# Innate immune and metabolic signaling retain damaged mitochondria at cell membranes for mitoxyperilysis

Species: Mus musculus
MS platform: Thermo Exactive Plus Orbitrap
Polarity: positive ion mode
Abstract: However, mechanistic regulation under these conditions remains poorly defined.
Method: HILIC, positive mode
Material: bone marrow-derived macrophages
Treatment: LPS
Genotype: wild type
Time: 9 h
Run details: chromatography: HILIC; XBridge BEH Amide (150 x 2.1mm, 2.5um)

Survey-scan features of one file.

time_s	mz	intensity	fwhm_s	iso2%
224	135.0790	1.8e6	11	-
224	94.0525	1.4e6	9	-
224	498.8029	9.3e5	14	-
224	112.0630	5.7e5	9	-
224	640.8926	4.8e5	11	-
224	140.0579	4.1e5	9	-
224	93.0447	2.2e5	43	-
226	713.4192	2.6e6	14	-
226	338.2163	1.4e6	7	-
226	368.3875	1.0e6	14	-
226	366.2475	9.5e5	7	-
226	340.3562	5.6e5	11	-
226	255.1948	4.4e5	11	-
226	332.8706	3.3e5	16	-
226	74.1028	3.2e5	88	-
226	74.0889	2.7e5	11	-
226	223.0632	2.5e5	16	-
226	297.0816	2.2e5	14	-
229	312.3251	3.0e6	9	-
229	324.2006	1.2e6	9	-
229	195.1013	1.2e6	9	-
229	352.2319	9.8e5	9	-
229	235.1323	6.6e5	9	-
229	300.2524	6.2e5	9	-
229	167.0701	5.7e5	9	-
229	149.0596	5.5e5	13	-
229	429.2346	3.5e5	9	-
229	380.2631	2.8e5	9	-
229	237.1844	2.8e5	47	-
231	396.2158	2.6e6	9	-
231	308.2058	2.6e6	9	-
231	336.2369	2.4e6	7	-
231	368.1845	1.8e6	9	-
231	354.3719	1.4e6	7	-
231	195.1377	1.1e6	7	-
231	179.1064	7.4e5	16	-
231	284.2939	6.5e5	11	-
231	221.1168	5.7e5	11	-
231	286.2368	4.0e5	11	-
233	159.0650	1.9e6	7	-
233	294.1902	1.7e6	9	-
233	322.2214	1.6e6	9	-
233	322.1850	8.4e5	7	-
233	425.7738	6.1e5	11	-
233	111.0803	4.6e5	16	-
233	314.2316	4.6e5	9	-
233	284.1847	4.5e5	18	-
233	171.1013	3.7e5	47	-
233	191.1428	3.6e5	13	-
235	149.1323	3.9e5	56	-
238	217.1219	9.5e5	13	-
238	264.1798	6.3e5	9	-
238	279.1218	3.8e5	11	-
238	203.1428	2.7e5	32	-
238	159.1167	2.6e5	54	-
238	267.2311	2.6e5	18	-
238	281.2104	2.4e5	16	-
238	165.1636	2.3e5	41	-
240	251.1271	2.7e6	9	-
240	133.0646	2.7e6	9	-
240	430.2577	2.2e6	9	-
240	369.3505	1.4e6	9	-
240	458.2528	1.1e6	9	-
240	158.1538	1.1e6	7	-
240	408.3672	9.3e5	11	-
240	292.2110	8.1e5	11	-
240	201.1232	6.5e5	16	-
240	444.2734	5.6e5	9	-
240	430.2214	5.5e5	9	-
240	316.2473	5.2e5	9	-
240	239.2000	4.6e5	13	-
240	247.1533	4.5e5	11	-
240	253.1792	3.8e5	20	-
240	344.2784	3.7e5	9	-
240	165.0909	3.2e5	9	-
240	167.1429	3.2e5	56	-
240	323.2570	2.8e5	11	-
240	308.2422	2.8e5	16	-
240	151.0752	2.7e5	16	-
240	151.1480	2.7e5	56	-
240	249.1843	2.1e5	20	-
242	163.1116	1.0e6	11	-
242	413.1949	7.1e5	11	-
242	197.1170	6.3e5	11	-
242	247.1686	3.3e5	9	-
242	354.2475	3.2e5	11	-
242	225.1845	3.0e5	32	-
242	382.2788	2.8e5	11	-
244	438.3780	1.3e6	9	-
244	301.1612	9.7e5	14	-
244	211.1326	8.4e5	18	-
244	274.2006	6.4e5	7	-
244	172.1694	6.1e5	16	-
244	239.1636	4.9e5	32	-
244	366.2839	4.8e5	11	-
244	332.2421	4.7e5	16	-
244	279.2158	3.5e5	9	-
244	225.1481	3.3e5	25	-
244	100.0756	3.3e5	13	-
244	360.2733	2.8e5	20	-
